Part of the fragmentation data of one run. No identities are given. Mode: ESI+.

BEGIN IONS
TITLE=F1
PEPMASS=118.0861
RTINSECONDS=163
99.0063 19
118.0881 100
END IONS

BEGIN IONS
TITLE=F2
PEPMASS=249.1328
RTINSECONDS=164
75.0442 82
105.0680 62
115.0808 72
129.0571 63
157.0915 100
159.0997 90
159.1212 85
175.0984 89
189.0553 93
195.0332 83
195.1387 76
201.0563 70
204.0780 68
213.1072 80
END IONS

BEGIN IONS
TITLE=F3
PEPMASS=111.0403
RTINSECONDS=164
77.9670 81
79.0184 64
87.0017 15
96.0128 100
99.0140 56
102.0357 97
END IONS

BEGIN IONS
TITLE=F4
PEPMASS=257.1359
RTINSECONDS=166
83.0482 17
121.0989 20
163.0750 17
177.1114 10
200.1976 10
218.1457 4
221.1183 12
223.1865 16
238.1816 17
238.2215 21
239.0873 18
239.1504 31
257.1373 100
END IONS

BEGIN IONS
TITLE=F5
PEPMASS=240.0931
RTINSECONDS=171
105.0314 19
121.0377 29
143.1034 15
150.8437 10
159.1138 30
181.0860 22
185.1344 29
197.1239 35
204.1577 16
211.1328 15
213.0812 26
240.0898 100
END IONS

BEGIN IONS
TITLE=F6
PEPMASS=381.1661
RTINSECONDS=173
121.0420 14
127.0327 12
131.0522 13
160.0428 12
191.1082 14
242.0320 14
319.1718 12
341.2369 16
346.1385 19
363.1523 21
363.3154 12
365.3644 16
379.1758 13
381.1643 100
END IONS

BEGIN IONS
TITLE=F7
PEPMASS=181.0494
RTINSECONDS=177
97.0303 40
97.0675 37
100.1092 35
101.9615 40
107.0868 41
110.0342 40
121.1032 70
141.9579 61
143.9965 43
144.0872 48
162.9988 35
177.9785 34
179.0159 31
181.0514 100
END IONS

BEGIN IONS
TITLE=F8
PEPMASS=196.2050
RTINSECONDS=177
89.0609 11
114.1322 12
115.1320 11
151.1148 13
161.0201 9
170.1750 6
179.0931 11
196.2057 100
END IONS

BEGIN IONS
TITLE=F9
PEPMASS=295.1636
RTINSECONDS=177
109.0438 23
109.0957 6
121.0398 11
123.0382 13
123.1220 21
132.0669 20
139.0478 37
139.1102 17
153.0909 19
157.1164 22
177.0584 15
254.8687 15
255.2370 14
295.1631 100
END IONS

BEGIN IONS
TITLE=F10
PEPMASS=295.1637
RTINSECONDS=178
95.0483 27
114.0574 20
121.1011 25
139.0486 23
157.0168 21
200.1160 22
221.1124 20
224.0783 26
225.0942 21
244.0837 20
277.1169 22
277.1878 23
278.1883 22
295.1667 100
END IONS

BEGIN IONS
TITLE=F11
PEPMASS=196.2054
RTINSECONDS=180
97.0656 11
102.0619 8
114.1297 10
119.0838 10
153.0491 8
161.1262 6
179.0719 11
179.0932 10
196.2068 100
END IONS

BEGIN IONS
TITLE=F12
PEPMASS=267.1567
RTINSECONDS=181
79.0538 12
85.0290 15
121.1032 15
159.0811 15
187.0815 14
187.1006 14
194.0517 15
215.1115 12
223.1062 14
231.1320 14
249.0688 13
249.1104 20
250.1115 12
267.1555 100
END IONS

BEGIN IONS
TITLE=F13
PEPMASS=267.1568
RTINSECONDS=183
117.0920 19
132.1720 16
171.1176 16
177.0875 12
193.0423 20
207.1338 11
210.1113 13
232.1304 22
249.1190 10
249.1881 19
251.1281 21
267.1559 100
END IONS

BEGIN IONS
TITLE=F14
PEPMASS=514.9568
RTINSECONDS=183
103.0402 67
143.1161 71
151.0391 63
171.1141 100
181.0453 63
237.0202 57
247.1400 84
267.1482 67
356.8685 62
389.9548 58
462.2819 81
471.2625 65
499.2912 64
508.6047 64
END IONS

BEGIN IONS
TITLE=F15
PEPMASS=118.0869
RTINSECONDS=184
98.0336 19
118.0860 100
END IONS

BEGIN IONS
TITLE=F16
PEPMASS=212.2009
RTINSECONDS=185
89.0553 21
93.0307 25
102.9717 14
112.1125 24
130.1222 43
137.0569 15
149.0569 24
157.0542 33
162.0080 28
166.1177 24
182.1308 18
185.9820 14
195.1230 40
212.1994 100
END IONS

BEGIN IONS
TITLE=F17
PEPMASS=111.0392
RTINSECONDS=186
90.5302 59
98.5142 100
107.5151 51
108.0208 59
108.5358 83
END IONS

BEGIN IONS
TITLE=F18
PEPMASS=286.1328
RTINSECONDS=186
109.0708 64
141.1009 58
145.1079 54
151.0806 49
175.1432 63
205.1188 69
233.1159 69
249.0940 73
249.1818 100
251.1342 54
253.1405 49
266.2533 56
269.1253 58
286.1308 90
END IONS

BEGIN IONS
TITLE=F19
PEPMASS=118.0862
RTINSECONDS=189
117.0555 40
118.0854 100
END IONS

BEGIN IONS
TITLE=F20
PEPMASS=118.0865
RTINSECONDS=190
99.0419 26
102.0097 21
118.0877 100
END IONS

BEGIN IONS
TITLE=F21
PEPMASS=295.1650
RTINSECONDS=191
123.0780 19
138.0502 22
139.0470 30
161.0984 28
181.0860 25
233.1523 33
236.1427 27
249.0564 20
252.0836 21
261.1175 33
279.2238 28
281.0771 24
293.0912 25
295.1668 100
END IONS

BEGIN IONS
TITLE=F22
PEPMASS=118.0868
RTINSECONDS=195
118.0870 100
END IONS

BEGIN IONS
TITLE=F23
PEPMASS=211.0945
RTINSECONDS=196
105.0344 39
127.0059 38
130.1254 29
131.0682 44
138.0946 31
149.0576 30
150.0026 9
174.1082 14
175.0907 17
175.1591 29
177.9643 29
195.1179 40
195.1389 25
211.0916 100
END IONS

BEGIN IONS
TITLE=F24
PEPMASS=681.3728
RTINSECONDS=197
143.1177 39
182.0542 42
186.0851 35
239.1522 38
258.1259 42
328.9270 35
341.1124 42
351.1364 39
365.1367 37
405.2473 35
414.7346 36
678.3162 36
678.8632 41
681.3779 100
END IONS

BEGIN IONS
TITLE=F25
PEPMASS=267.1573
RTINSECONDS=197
95.0840 47
99.0816 51
117.0900 44
133.0649 25
163.0370 66
189.1252 51
192.1127 46
195.1278 54
205.0307 34
207.2083 55
231.1533 41
246.0819 50
249.1694 52
267.1540 100
END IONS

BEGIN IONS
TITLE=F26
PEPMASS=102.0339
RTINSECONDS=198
88.0227 100
96.2740 30
END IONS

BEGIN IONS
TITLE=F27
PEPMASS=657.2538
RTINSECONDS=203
181.0496 100
190.7704 44
221.1272 48
231.1381 36
249.1537 38
260.9923 32
309.1653 36
368.0179 32
377.1079 41
391.1217 36
440.1606 34
451.2697 36
526.1990 36
616.3346 39
END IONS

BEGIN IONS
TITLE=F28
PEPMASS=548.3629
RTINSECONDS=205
103.0705 73
115.9590 87
131.9732 78
137.0639 100
163.0344 87
167.0747 84
183.1193 78
193.0975 75
249.1536 87
265.1095 75
335.0882 76
375.9158 79
512.2157 84
539.8296 84
END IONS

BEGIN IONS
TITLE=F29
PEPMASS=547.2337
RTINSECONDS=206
121.0661 33
163.0979 27
170.0635 34
267.1624 35
269.1384 30
274.8726 35
349.2115 33
368.1743 33
405.2551 27
471.2368 31
516.7701 32
520.1967 30
545.2659 28
547.2296 100
END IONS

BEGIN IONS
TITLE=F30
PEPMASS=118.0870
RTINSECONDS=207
99.0459 18
118.0844 100
END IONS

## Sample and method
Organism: Homo sapiens
MS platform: maXis
Method: C18 positive ESI, maXis Q-TOF
Treatment: common beauty products applied
Clinical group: healthy
Time: week 6.5
Material: skin swab, Arm
Study: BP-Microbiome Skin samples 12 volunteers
